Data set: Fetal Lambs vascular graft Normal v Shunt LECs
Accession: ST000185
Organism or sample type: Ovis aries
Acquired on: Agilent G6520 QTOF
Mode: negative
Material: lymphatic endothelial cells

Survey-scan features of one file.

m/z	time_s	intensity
444.932	6	8.7e2
293.182	7	1.4e3
323.010	10	1.1e3
199.168	11	1.5e3
434.879	11	9.3e2
317.079	11	8.2e2
181.004	12	8.4e2
436.867	13	1.3e3
424.844	13	1.0e3
498.883	14	9.1e2
250.020	14	8.1e2
396.853	15	9.4e2
293.187	16	1.2e3
361.005	16	9.9e2
807.998	17	1.1e3
152.038	17	9.8e2
202.028	18	1.3e3
780.024	18	1.1e3
186.966	18	1.1e3
249.975	19	1.1e3
194.935	20	1.3e3
398.842	21	9.7e2
286.976	21	9.4e2
448.884	21	9.3e2
336.897	22	8.2e2
138.018	23	1.4e3
429.241	25	9.4e2
173.958	25	9.3e2
418.886	26	9.8e2
168.834	26	8.0e2
285.098	27	1.4e3
174.956	27	9.5e2
223.025	27	8.8e2
468.905	27	8.7e2
424.840	27	8.1e2
424.835	28	1.2e3
138.022	28	9.8e2
284.265	29	1.5e3
412.840	29	1.2e3
323.006	29	9.3e2
